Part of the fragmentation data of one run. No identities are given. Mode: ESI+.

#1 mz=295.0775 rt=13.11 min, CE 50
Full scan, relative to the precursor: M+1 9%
269.3201 801
156.8982 948
124.9472 919
70.0652 999

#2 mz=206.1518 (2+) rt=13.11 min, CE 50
330.6692 296
328.4492 252
206.1522 999
201.1036 263
111.4976 302
105.1389 236
99.8345 235
86.1076 288
84.0807 583
58.0652 282

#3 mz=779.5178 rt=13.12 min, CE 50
523.7374 930
499.7881 999
155.5303 999
137.3388 927
134.1813 891
115.7347 875
94.6827 846

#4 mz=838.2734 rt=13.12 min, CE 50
582.1801 869
582.0610 962
498.7714 864
447.7699 999
425.9092 844
237.2695 781

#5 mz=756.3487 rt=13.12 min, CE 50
559.9301 815
369.0218 947
358.7661 999
273.2670 907

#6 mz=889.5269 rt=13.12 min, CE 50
497.3744 936
467.2201 911
310.8846 999
304.0216 824

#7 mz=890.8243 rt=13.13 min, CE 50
767.4486 999
654.3580 931

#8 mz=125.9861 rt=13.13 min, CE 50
108.0440 999
76.9281 192
48.9834 185

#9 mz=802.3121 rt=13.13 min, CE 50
684.3833 681
165.0383 548
122.1026 521
110.0712 800
94.9016 618
84.0807 999

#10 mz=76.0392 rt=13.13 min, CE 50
76.0392 999
74.0569 562
67.6953 443
65.2731 513
63.4367 490
60.9823 572

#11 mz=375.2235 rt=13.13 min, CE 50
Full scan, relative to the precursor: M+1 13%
375.2274 780
239.7840 346
117.1027 999
113.9372 326
100.0757 736
84.0809 442
58.0649 338

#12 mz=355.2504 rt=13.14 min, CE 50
319.4205 920
65.8965 999

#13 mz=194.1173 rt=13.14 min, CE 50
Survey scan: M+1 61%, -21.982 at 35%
194.1177 546
135.0442 999
107.0494 213
91.9106 59
58.0652 305

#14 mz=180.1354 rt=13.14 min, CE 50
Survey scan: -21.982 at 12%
180.1356 515
139.8357 415
73.0752 999
61.0589 434

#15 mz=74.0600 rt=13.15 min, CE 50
74.0601 70
46.0651 999

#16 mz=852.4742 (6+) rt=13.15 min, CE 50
1523.3422 999
774.9485 782

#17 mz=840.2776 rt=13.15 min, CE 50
521.1760 567
425.1222 542
136.0878 619
110.0713 999

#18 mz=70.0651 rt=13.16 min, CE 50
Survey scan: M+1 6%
70.0651 999
42.5166 26

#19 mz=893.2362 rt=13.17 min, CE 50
129.1022 318
120.0807 299
110.0711 999

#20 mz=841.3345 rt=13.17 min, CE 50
767.4473 999
584.4534 687
538.2317 848
474.0370 579

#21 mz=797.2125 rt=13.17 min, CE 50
1073.3920 795
1021.2084 765
796.9030 999

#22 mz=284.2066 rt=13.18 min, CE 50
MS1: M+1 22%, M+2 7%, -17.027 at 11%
124.2268 979
107.9523 992
98.2132 912
64.5621 999
54.4108 925

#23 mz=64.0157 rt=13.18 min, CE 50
62.0469 839
51.8756 902
43.5755 999

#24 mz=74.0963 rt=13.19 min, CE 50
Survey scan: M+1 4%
74.0964 999
46.0651 107

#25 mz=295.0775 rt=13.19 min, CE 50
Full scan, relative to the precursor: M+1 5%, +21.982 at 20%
271.8906 999
143.3620 832
68.3822 860
56.3337 865
55.8820 754

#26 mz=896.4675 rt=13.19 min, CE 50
890.7919 999

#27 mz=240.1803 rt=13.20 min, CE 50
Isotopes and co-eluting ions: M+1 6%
137.4621 857
134.0993 863
132.6631 925
130.7903 871
91.1074 999
58.3363 874
50.7243 972

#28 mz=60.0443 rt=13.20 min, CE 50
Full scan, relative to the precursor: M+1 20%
60.0444 999
43.0178 374
42.0338 25

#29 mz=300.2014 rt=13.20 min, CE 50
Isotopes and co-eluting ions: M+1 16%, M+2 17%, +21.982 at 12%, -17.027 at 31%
281.6258 999
142.5743 849
100.9151 902
80.6080 960
65.6432 882

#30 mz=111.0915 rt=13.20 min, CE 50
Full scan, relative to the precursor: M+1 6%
111.0917 999
70.0651 168

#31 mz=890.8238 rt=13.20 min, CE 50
768.4400 527
767.4484 999
488.1821 422

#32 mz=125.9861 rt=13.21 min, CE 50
108.0445 999
71.0667 220
64.9486 210

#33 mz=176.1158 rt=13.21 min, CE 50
128.8252 150
71.0684 999
70.0648 716
60.0557 428

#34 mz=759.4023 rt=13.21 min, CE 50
443.4722 359
261.0596 314
120.0813 387
110.0714 999
86.0964 399
84.0807 704

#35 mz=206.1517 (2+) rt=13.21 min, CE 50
206.1525 999
142.3667 362
132.2141 366
85.8197 356
85.0737 359
84.0807 432
58.0652 744
53.5165 393

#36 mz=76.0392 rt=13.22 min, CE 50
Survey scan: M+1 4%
60.3868 789
42.3683 999

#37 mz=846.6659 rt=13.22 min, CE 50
2926.0850 999
2875.0742 892
2833.9417 842

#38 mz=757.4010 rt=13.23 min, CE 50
719.6897 924
704.3030 761
654.7836 905
637.3441 752
618.3264 913
615.1741 729
548.1913 813
546.3376 999
435.9182 745
427.4559 687
418.5546 850
417.1630 800

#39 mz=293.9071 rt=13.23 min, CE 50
270.8940 999
159.5581 639
73.0751 712
66.7287 814
61.9004 689
60.3324 655

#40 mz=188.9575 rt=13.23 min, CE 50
153.0973 700
106.9050 999
84.0806 692
58.7865 755
50.3216 645

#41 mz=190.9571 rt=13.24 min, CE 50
137.5981 460
132.4051 370
114.6112 392
108.9047 999
71.1479 388
52.1568 391

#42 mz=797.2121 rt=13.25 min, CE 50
654.3647 999

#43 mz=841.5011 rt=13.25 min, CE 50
767.4475 747
654.3576 999
626.3619 400

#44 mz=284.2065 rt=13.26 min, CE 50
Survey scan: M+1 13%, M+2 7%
266.3001 822
239.0458 780
138.1925 773
100.8127 713
70.9770 999

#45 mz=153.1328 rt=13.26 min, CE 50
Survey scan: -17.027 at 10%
136.1067 187
132.0701 116
118.0203 112
117.1050 101
89.0976 999

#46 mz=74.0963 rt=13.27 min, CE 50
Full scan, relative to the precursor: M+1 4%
74.0964 999
46.0651 106

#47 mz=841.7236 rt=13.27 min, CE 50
767.4534 999
674.0200 821
508.3057 797
466.7126 899

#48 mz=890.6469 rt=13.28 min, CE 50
767.4415 999
654.3631 873
621.7920 778
554.2752 749

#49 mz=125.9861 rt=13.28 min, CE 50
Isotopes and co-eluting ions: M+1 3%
108.0443 999
84.9597 279
81.0334 256

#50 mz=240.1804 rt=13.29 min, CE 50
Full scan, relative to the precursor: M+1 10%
228.4351 999
170.1174 891
163.9577 945
132.0772 839
50.5055 751

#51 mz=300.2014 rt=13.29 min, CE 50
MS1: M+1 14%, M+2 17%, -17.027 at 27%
258.6047 875
215.8756 801
200.0403 901
90.4828 925
87.1187 780
50.6078 999

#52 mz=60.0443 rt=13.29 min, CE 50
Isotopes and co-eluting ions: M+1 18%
60.0444 999
43.0178 363
42.0339 18

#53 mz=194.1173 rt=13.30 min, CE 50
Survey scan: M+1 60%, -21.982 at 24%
194.1176 611
135.0442 999
107.0493 215
85.0569 54
58.0651 356

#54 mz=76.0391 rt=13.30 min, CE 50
58.0649 999

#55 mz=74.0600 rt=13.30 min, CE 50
74.0602 80
46.0651 999

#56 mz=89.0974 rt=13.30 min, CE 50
89.0975 999
79.7095 76
72.0807 84
59.0597 133

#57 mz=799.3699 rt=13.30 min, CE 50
780.6332 999
738.4816 773
662.1012 956
652.4821 857
605.0417 936
573.7407 944
503.3255 844
491.5931 794
479.2217 866
470.9393 884
467.4408 809
460.3842 867
459.8700 874
437.1512 807
430.0276 880
408.8803 862

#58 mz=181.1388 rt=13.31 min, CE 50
84.3355 367
74.0786 999
61.7571 393
53.4239 380

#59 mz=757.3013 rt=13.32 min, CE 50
560.4927 999
450.9520 925

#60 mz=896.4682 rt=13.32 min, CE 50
769.9210 936
478.3732 999

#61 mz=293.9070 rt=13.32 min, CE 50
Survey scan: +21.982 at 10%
270.8908 999
191.5010 427
181.3770 528
178.6832 447
155.2797 442
153.7582 444
76.2534 425

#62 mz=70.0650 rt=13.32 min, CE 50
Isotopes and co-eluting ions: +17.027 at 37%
70.0652 999
57.3406 142

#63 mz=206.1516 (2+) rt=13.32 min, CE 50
397.3432 276
394.0844 272
206.1522 999
68.2306 257
63.2087 271
58.6659 270

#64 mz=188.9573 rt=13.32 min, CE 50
137.2750 670
131.6168 732
106.9042 944
103.0879 884
97.5264 773
75.3387 706
70.5800 723
58.6758 999
54.8185 810
42.7412 874

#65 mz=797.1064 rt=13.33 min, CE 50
650.3719 916
552.3652 999
499.2704 827
477.0849 868

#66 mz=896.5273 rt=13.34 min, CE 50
683.4070 913
532.0244 999

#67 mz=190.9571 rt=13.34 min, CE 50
175.1976 894
109.8001 999
100.0532 936
97.8026 952
69.3087 887
65.1450 796
53.5048 941
50.2711 774

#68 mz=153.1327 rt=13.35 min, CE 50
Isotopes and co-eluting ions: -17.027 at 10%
153.1363 37
136.1066 219
89.0975 999

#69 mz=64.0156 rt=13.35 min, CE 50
58.7784 999
54.6750 887
53.9115 972
47.5530 918
44.5342 847

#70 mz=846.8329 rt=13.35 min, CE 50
767.4410 999

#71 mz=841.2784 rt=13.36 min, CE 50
836.2162 939
820.4931 810
767.4500 999
655.3619 921
654.3606 872

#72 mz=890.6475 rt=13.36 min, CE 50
773.4309 480
767.4389 696
654.3657 999
445.2096 312

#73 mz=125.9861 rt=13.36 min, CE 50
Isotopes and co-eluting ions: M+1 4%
108.0440 999
93.0799 190
84.9598 183
80.0502 176

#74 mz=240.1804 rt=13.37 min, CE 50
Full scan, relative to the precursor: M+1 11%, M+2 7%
140.8367 972
121.2715 999
101.4134 917

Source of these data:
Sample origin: Homo sapiens (uninfected)
Acquired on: Thermo Orbitrap Exploris 240
This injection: health: uninfected; dose: 41 µM; time: 12 h; material: red blood cells; chromatography: HILIC; Atlantis Premier BEH Z-HILIC (100 x 2.1mm, 1.7um)
Study: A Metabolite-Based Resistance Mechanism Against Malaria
